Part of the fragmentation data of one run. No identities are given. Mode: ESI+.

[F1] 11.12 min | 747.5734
strong (>30%): 747.5746
medium (5-30%): 635.4471 745.5579 636.4493
weak (<5%): 633.4380 635.5321 251.1631 525.3437 177.0247 218.9233 249.9457 637.4675 223.0562 505.3285 634.4465 451.3519 480.2450 287.0949 524.3338 583.4536 644.2496 523.3218

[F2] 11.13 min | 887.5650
strong (>30%): 887.5653 575.2647
medium (5-30%): 515.2505 576.2618 611.2559 822.2300 681.2707 413.2648 312.9373 577.2640 594.2708 315.1661 407.1491 843.0892 549.3534 588.5298 226.9453 885.4935 753.5672 158.9637 651.4450 608.2592

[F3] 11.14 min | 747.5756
strong (>30%): 747.5707 745.5682
medium (5-30%): 635.4547 636.4397 524.3457 523.3303 521.3061 633.4102
weak (<5%): 744.5002 427.3326 235.1171 189.1673 158.9588 678.4057 370.9926 352.9625 659.2631 637.4550 616.4599 264.9900 332.2338 443.0517

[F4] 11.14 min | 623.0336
strong (>30%): 540.0084 623.0355
medium (5-30%): 455.9933 475.9982 477.9883 558.0095 331.9510 413.9783 558.0434 395.9698 289.9440 240.2698 333.9359 540.1056 226.2258 336.9613 334.9374 559.0297 352.9386 457.9830 206.9692 415.9581

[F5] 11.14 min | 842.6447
strong (>30%): 842.6489 840.6231
medium (5-30%): 200.0666 200.9499 732.5987 509.2351 840.1108 247.1263 115.9649 503.2387 777.0258 406.2615 703.5845 692.4881 841.1348 119.9540 728.5130 706.0394 735.5076 777.6397 229.0270 554.3813

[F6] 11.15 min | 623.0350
strong (>30%): 540.0087 623.0295
medium (5-30%): 558.0154 475.9964 393.9734 289.9458 477.9892 331.9485 413.9733 539.9471 127.9920 349.9717 391.9764 476.9976 495.3173 274.9256 336.9540 478.9890 339.0032 169.0043 174.9491 310.9920

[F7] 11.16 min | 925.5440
strong (>30%): 645.2410 646.2394 923.5271 925.5527 551.2109 627.2264
medium (5-30%): 647.2443 601.2327 682.2792 923.7084 364.2225 542.2379 595.1954 597.2106 907.5386 342.0378 748.5946 388.1188 646.3156 855.3990 541.2100 601.2753

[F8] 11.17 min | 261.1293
strong (>30%): 261.1293
medium (5-30%): 185.0329 248.1076 177.0900 251.9092 139.9670 186.0522 214.1320 233.8953 259.1092 216.0696

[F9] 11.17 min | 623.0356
strong (>30%): 623.0305 540.0047
medium (5-30%): 393.9676 558.0386 475.9969 331.9508 274.9290 455.9818 541.0154 519.9987 415.9645 353.9530 557.9916 352.9428 478.0021 309.9493 289.9364 291.9375 559.0200 373.9798 356.9314 117.9566

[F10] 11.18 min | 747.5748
strong (>30%): 747.5730 745.5659
medium (5-30%): 633.4257 635.4420 521.3090 634.4371
weak (<5%): 624.2025 612.5590 299.1187 685.4280 744.5256 504.2983 581.3746 393.1644 479.0674 702.0400 245.1225 562.0150 331.1881 744.7285 209.1283 615.4246

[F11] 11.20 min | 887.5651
strong (>30%): 885.5564 887.5583 575.2665
medium (5-30%): 748.5682 547.2750 593.2487 607.2508 576.2729 124.1145 515.2356 473.2570 756.9755 885.3759 611.2490 660.1016 575.2247 423.1178 630.3234 883.3738 277.1319 461.6689 268.9850

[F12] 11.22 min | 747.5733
strong (>30%): 747.5659 745.5562
medium (5-30%): 633.4251 635.4601 522.3067 634.4357 366.1973 414.2720 523.3903 239.0516 338.0898 521.3051 542.9911
weak (<5%): 457.2775 615.4346 447.2397 636.4545 523.3436 523.3071 672.7546 236.1329 392.2948

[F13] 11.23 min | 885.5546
strong (>30%): 885.5539
medium (5-30%): 575.2646 515.2388
weak (<5%): 317.2075 547.2688 477.3187 591.2474 525.0936 883.6858 751.9782 753.0295 828.5453 678.9813 726.0322 819.4200 606.1182 869.5264 498.9472 523.2294 870.5204 487.2463 301.1113

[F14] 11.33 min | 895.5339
strong (>30%): 541.2233
medium (5-30%): 542.2303 617.2341 895.5374 618.2393 543.2669 585.1967
weak (<5%): 448.2962 158.9620 655.2177 186.9775 619.2396 689.0007 560.9854 596.0723 662.9869 353.1231 863.4904 690.9370 615.2287 713.3707 551.9912

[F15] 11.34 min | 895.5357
strong (>30%): 541.2169 542.2196
medium (5-30%): 617.2368 618.2332 895.5272 543.2300 857.0623 264.9837 541.2899
weak (<5%): 471.2291 174.9411 376.2522 246.9725 540.2520 557.1861 654.9108 794.5966 532.9139 891.7217 629.8215 548.2269 692.9998

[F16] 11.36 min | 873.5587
strong (>30%): 535.2380 595.2574 873.5658 596.2622 594.2527
medium (5-30%): 597.2670 522.2250 596.1882 245.0087 592.2955 407.2205 705.8322 593.2813 495.0248 595.1399 871.5659 637.4357 356.0293 624.3092 159.9640 537.2536 374.2164

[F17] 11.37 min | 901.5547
strong (>30%): 623.2550
medium (5-30%): 605.2505 624.2407 595.2579 609.2562 542.2255 607.2492 158.9659 898.9712 582.2260 717.4901 352.9462 541.3201 562.2149 564.1851 606.2513 795.5175 173.1491 884.5364 761.0426 175.1347 429.1003

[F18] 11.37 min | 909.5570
strong (>30%): 909.5465
medium (5-30%): 119.9548 614.2350 555.2390 907.5406 631.2629 392.2434 866.0164 554.2322 613.2332 556.2271 599.1258 692.6041 200.9457 698.5025 738.9818 537.2559 843.9106 555.2028 706.9835 568.2287 595.2073

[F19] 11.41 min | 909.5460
strong (>30%): 553.2175 555.2351 909.5530 629.2418 554.2256 907.5327 631.2558 537.2322
medium (5-30%): 597.2200 556.2566 630.2284 613.2490 603.2396 226.9719 598.2454 551.4470 596.0213 246.9965 818.9946 609.2365 555.3470 305.0472

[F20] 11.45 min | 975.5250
strong (>30%): 553.2196 907.5220 629.2346
medium (5-30%): 929.4957 631.2487 554.2210 555.2188 908.5499 909.5503 633.1984 619.2533 597.1996 575.2088 554.2698 619.1958 576.2062 556.2292 702.9482 226.8808 557.5164 651.1998 634.2267

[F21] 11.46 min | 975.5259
strong (>30%): 553.2181 907.5384 629.2374 554.2202 908.5386 630.2369
medium (5-30%): 619.1868 929.5122 932.5265 909.5532 575.1995 576.1976 631.2395 612.2766 893.9832 907.6440 709.0146 664.2586 555.2506 585.2375 621.2330 556.2087

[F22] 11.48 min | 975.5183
strong (>30%): 907.5241 553.2211 629.2352 554.2241 908.5357
medium (5-30%): 909.5469 630.2359 575.1960 555.2102 661.1367 929.5132 930.6355 631.2181 619.1890 603.5009 652.2286 930.5242 183.0182 628.2239 554.4172 973.6663 907.6288

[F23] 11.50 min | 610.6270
strong (>30%): 310.3068 282.2783 299.3069 283.2828
medium (5-30%): 281.2923 309.3234 327.3322 566.5663 311.3110 565.5629 336.9969 588.3887 289.1152 559.3653 441.1766 607.2542 327.2959 284.2834 346.0706 123.1146 421.2234 282.2437

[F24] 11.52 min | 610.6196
strong (>30%): 282.2830 310.3159 281.2948 608.7546
medium (5-30%): 311.3060 299.2992 327.3251 309.3242 301.0598 437.2949 539.2691 608.5479 443.2896 565.5644 561.3156 607.3987 300.3031 282.2386 333.1380 162.9952 431.1861 408.9600

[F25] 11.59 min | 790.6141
strong (>30%): 722.6288 723.6211
medium (5-30%): 420.3342 724.6644 421.2726 706.5870 783.0841 420.2874 517.0446 723.5652 452.2048 486.9975 587.5426 362.2548 719.5873 240.0918 372.2555 787.5956 421.9780 756.5011 705.0646 724.6311

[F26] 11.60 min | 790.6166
strong (>30%): 722.6333
medium (5-30%): 724.6362 420.2701 723.6371 788.2294 344.9266 200.9543 444.9717 725.0191 531.1910 612.3892 650.6217 760.5895 612.9843 247.0952 788.7831 266.0007 473.1670 735.5317 748.9991 726.9695 584.9766

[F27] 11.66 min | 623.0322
strong (>30%): 539.9992 623.0359 475.9958 477.9944
medium (5-30%): 558.0191 455.9918 353.9509 541.0087 415.9717 391.9731 289.9404 351.9469 269.9390 393.9738 175.1463 361.1828 285.9964 559.0182 137.0027 540.1044 510.9608 285.9385

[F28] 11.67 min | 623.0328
strong (>30%): 623.0370 540.0104 393.9657
medium (5-30%): 475.9984 477.9946 120.9877 353.9553 476.9977 331.9483 249.9062 395.9677 541.0146 246.9204 456.0045 189.9626 354.9430 292.9338 574.9554 129.9864 131.9593 559.0478 620.3873

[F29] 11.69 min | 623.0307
strong (>30%): 540.0015 623.0288
medium (5-30%): 475.9938 558.0186 477.9941 351.9702 245.9444 393.9715 331.9602 602.0255 541.0078 289.9361 392.9805 414.9802 147.0101 333.9447 293.2504 313.9843 578.5617 247.9281 329.9630 415.9877

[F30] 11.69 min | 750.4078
strong (>30%): 709.3825 711.3829
medium (5-30%): 712.3793 710.3925 198.9724 226.9458 710.3553 215.1452 542.4309 456.9648 158.9639 340.9900 465.2104 597.5162 599.4521 591.2891 748.6820 620.5057 713.4747 359.2123 747.6313 288.9382

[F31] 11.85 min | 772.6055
strong (>30%): 704.6144 705.6122
medium (5-30%): 346.2101 706.6237 708.1567 265.9635 704.5158 607.3037 770.4183 249.0650 573.4059 158.9625 510.0353 769.5820 485.0296 565.0505 683.5215 344.9912 490.3483 533.4363 563.9573 593.0945

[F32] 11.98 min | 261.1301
strong (>30%): 261.1316
medium (5-30%): 180.0375 213.0975 216.1361 218.1593 228.8930 124.0745 185.1099 244.1435 184.1008 218.2722
weak (<5%): 147.0764

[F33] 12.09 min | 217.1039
strong (>30%): 217.1055
medium (5-30%): 134.0620 135.1016 160.0968 118.9680 187.1031 148.0797

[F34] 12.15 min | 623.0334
strong (>30%): 623.0259 540.0051 477.9938
medium (5-30%): 558.0099 541.0098 476.0008 455.9877 393.9690 415.9703 413.9777 478.9901 621.4348 351.9612 331.9541 354.9411 542.0055 373.9671 245.9315 395.9617 290.9196 248.9799 602.0386

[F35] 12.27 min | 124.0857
strong (>30%): 124.0850 107.0620
medium (5-30%): 122.0790 110.0568

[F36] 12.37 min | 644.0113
strong (>30%): 644.0139
medium (5-30%): 109.0291 97.0313 422.4297 586.9680 392.7654 284.2838 546.3027 242.8271 450.7080 524.6639 443.7560 322.7754 566.1838 252.8740 625.3147 622.0322
weak (<5%): 525.1882 368.3050 402.8322 478.3092

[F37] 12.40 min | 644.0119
strong (>30%): 644.0040
medium (5-30%): 248.9051 348.0948 237.8371 196.8635 564.0505 541.6573 259.8526 222.8686 414.7264 437.9839 454.2138 342.2279 227.1215 275.0311 324.7764 561.1346 274.9760 213.0013 347.3116 306.7849 145.9805

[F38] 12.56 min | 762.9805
strong (>30%): 677.9698 721.9563 602.0269 695.9730 540.0154 722.9485
medium (5-30%): 477.9910 582.0170 678.9662 739.9783 603.0225 719.9724 705.9766 696.9871 522.9757 541.0175 393.9678 502.0103 455.9427 675.9631 677.7027 693.9980

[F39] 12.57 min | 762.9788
strong (>30%): 677.9657 721.9581 695.9663 540.0022 722.9451 739.9700
medium (5-30%): 602.0283 678.9677 675.9572 232.9220 582.0251 723.9595 719.9673 693.9794 477.9840 637.9484 722.0302 230.8972 248.8974 696.9678 679.0505 281.0640

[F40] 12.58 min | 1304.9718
strong (>30%): 701.9637 703.9557 711.9568
medium (5-30%): 1304.9888 713.9543 683.9472 685.9515 282.8850 702.9585 851.9139 622.0336 712.9510 177.9797 702.0602 704.9530 305.8955
weak (<5%): 997.2462 910.1952 212.2421 527.7546 230.8934 323.9042

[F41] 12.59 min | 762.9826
strong (>30%): 677.9611 721.9491 695.9752 602.0217
medium (5-30%): 678.9663 722.9628 582.0026 705.9808 521.9006 539.9980 696.9723 739.9661 675.9949 230.8867 604.0423 174.8766 675.9557 603.1498 246.8639 396.9523 457.9719 514.7167

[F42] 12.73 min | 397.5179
strong (>30%): 115.9585 113.9636 133.9701
medium (5-30%): 373.9619 337.9839 338.9922 316.9799 393.9698 307.9745 328.9855 298.9703 350.8791 348.9886 329.9674 277.9628 310.9400 247.9328 131.9716 318.9772 353.9439 375.9711 117.9765

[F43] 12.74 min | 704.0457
strong (>30%): 644.0057
medium (5-30%): 622.0223 602.0279 645.0184 248.9031 243.9191 322.8583 341.2379 192.9072 517.9920 582.0229 150.9333 553.8012 435.7424 633.4594 607.6480 133.9755 596.6096 230.8641 277.8264 636.6966 652.6434

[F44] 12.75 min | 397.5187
strong (>30%): 115.9576 133.9691
medium (5-30%): 113.9632 373.9637 271.9309 295.9701 277.9673 238.8627 288.9401 338.9818 298.9714 297.9786 331.9547 230.8856 316.9869 352.8829 228.9688 116.9609 127.9909 290.8803 328.9810 351.9568

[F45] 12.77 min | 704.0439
strong (>30%): 644.0154 602.0282
medium (5-30%): 585.1859 488.3560 252.9112 393.9534 232.9311 389.6783 519.3904 582.0245 416.7763 654.6285 214.8948 435.8795 245.8834 622.0122 664.6168 508.4331 479.7597 400.0970 490.0147 593.8273

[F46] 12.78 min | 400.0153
strong (>30%): 115.9585 133.9694
medium (5-30%): 298.9746 277.9684 271.9347 269.9374 117.9569 113.9599 229.9200 247.9300 309.9504 333.9481 330.9337 212.9125 248.9871 245.9365 311.9409 394.9683 296.9368 116.9599 151.9795 373.9679

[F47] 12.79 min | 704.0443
strong (>30%): 644.0098
medium (5-30%): 622.0544 578.7073 556.6918 602.0270 645.0400 643.4969 581.9089 472.7719 350.8337 588.6346 522.9800 208.8792 467.9287 590.6115 435.6843 559.0300 496.0756 643.9523 482.0480 683.4779 696.9572

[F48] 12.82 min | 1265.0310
strong (>30%): 644.0096
medium (5-30%): 622.0214 645.0104 609.8288 644.0714 643.9228 461.7798 911.4137 874.0817 1153.5918 646.0239 324.9120 581.6549 729.9291 281.8970 622.6730 1079.5699
weak (<5%): 278.8996 621.9692 848.4396 929.4872 644.9468

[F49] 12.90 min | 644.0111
strong (>30%): 644.0026 602.0175
medium (5-30%): 603.0134 332.9381 414.9576 622.0310 455.9855 582.0671 567.8607 434.9479 548.6255 289.9561 302.8338 132.0076 186.0110 311.9608 389.8145 540.0013 605.5846 462.7686 543.0167 248.8957

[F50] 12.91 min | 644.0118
strong (>30%): 644.0113
medium (5-30%): 603.0272 309.9920 602.0203 125.9959 540.0035 619.9482 554.7814 390.8308 439.7815 329.9601 240.9485 582.0254 269.9411 250.9221 447.8389 328.9404 243.9223 476.8015 462.7084 476.9930 550.0976

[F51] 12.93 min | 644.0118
strong (>30%): 644.0147 602.0327
medium (5-30%): 639.9710 328.7769 315.3504 455.9968 355.8478 309.9008 426.8861 542.1906 583.0110 622.0375 563.0006 583.1930 552.0381 510.7593 582.0100 507.6889 257.9259 334.8016 623.0369 543.0059

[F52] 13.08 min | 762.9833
strong (>30%): 677.9592 721.9500 602.0274
medium (5-30%): 540.0097 695.9850 622.0312 582.0157 601.9709 678.0532 696.9988 705.9822 740.9347 476.9984 697.9815 739.9534 678.9615 373.9826 656.9540 722.9393 724.8229 477.9789 531.9246

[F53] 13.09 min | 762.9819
strong (>30%): 677.9661 721.9587 695.9894
medium (5-30%): 540.0049 602.0319 678.9622 739.9654 722.9711 622.0533 676.9439 675.9465 679.9627 177.9858 740.9597 678.0634 582.0157 220.9334 657.9637 531.9971 705.9925 693.9502 544.0117

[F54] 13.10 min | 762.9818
strong (>30%): 721.9593 677.9641
medium (5-30%): 695.9802 678.9825 706.0012 394.9733 602.0212 696.9916 570.7152 739.9708 740.9631 706.2642 603.0378 496.9412 338.8143 455.9822 560.6214 584.0393 720.9392 482.0243 502.0260 701.9634

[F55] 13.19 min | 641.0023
strong (>30%): 602.0170
medium (5-30%): 303.0507 456.0563 534.0231 394.9938 292.9240 623.0259 492.9117 638.0192 526.7340 477.0323 603.0220 599.9493 461.8224 539.9834 581.9938 455.9806 344.8474 475.9680 333.1253 603.1400 575.1030

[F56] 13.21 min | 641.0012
strong (>30%): 602.0178 640.9962 603.0419
medium (5-30%): 561.9719 542.8109 484.7391 602.9844 360.8695 320.9817 480.7157 338.8911 553.9666 623.0102 556.0770 416.9651 602.8766 373.8402 519.0123

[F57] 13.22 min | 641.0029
strong (>30%): 602.0164
medium (5-30%): 582.0460 603.0280 507.7663 538.0275 603.0079 582.0145 538.8855 558.0374 604.0189 562.1273 567.0123 490.5805 448.7564

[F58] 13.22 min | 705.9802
strong (>30%): 644.0139 705.9886 602.0302
medium (5-30%): 645.0185 622.0380 582.0294 603.0040 658.0097 356.7950 666.0249 618.7705 383.2932 563.8239 686.9970 577.1851 646.0201 451.9283 623.0259
weak (<5%): 636.4484 467.1669

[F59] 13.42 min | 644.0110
strong (>30%): 644.0204 602.0369
medium (5-30%): 603.0342 371.9750 318.8909 371.9412 272.9369 582.0292 475.7437 538.0322 558.0533 459.9758 471.9029 477.9824 637.9724 435.9768 540.0015 462.6915 493.7592 515.7729 623.0143 617.9863

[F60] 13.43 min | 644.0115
strong (>30%): 644.0072 602.0256
medium (5-30%): 455.9823 619.9628 599.9694 582.0155 393.9637 603.0217 313.2047 639.9785 553.7873 435.9461 460.4329 518.0152 415.8190 338.8957 577.7106 600.9867 640.9850 232.9115 540.0089 374.9682

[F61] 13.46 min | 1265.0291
strong (>30%): 644.0078
medium (5-30%): 587.1539 1069.4591 556.6735 645.0315 582.7109 897.8310 1073.4489 623.0186 645.9379 840.2818 566.7167 646.1105 1095.8798 646.0104 994.8849 1074.8093 338.2813 600.6395 1223.4469
weak (<5%): 583.6394 581.8140

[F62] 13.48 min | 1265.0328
strong (>30%): 644.0082
medium (5-30%): 643.9434 645.0090 621.9920 220.9310 433.7028 622.6609 442.8832 522.6588 1071.3567 1130.4766 622.0281 526.7554 624.0173 607.1642 1040.3199 1178.3695 1209.2313
weak (<5%): 1138.3932 1193.3436 643.8604 1093.5924

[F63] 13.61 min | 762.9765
strong (>30%): 677.9672 602.0266
medium (5-30%): 695.9919 140.0641 705.9778 423.8835 675.9554 477.9815 721.9594 274.9387 622.0670 722.9321 400.8646 414.9651 455.9818 541.0494 564.0178 655.9393 719.9444 544.0139 644.0249 574.9054

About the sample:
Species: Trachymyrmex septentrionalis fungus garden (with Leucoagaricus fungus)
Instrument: maXis
Latitude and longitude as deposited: 30.34 N, 84.25 W
Material: fungus garden
Extract: dichloromethane-methanol 2:1
Method: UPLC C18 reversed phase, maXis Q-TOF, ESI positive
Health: healthy
Setting: Florida (colony collection site)
Title: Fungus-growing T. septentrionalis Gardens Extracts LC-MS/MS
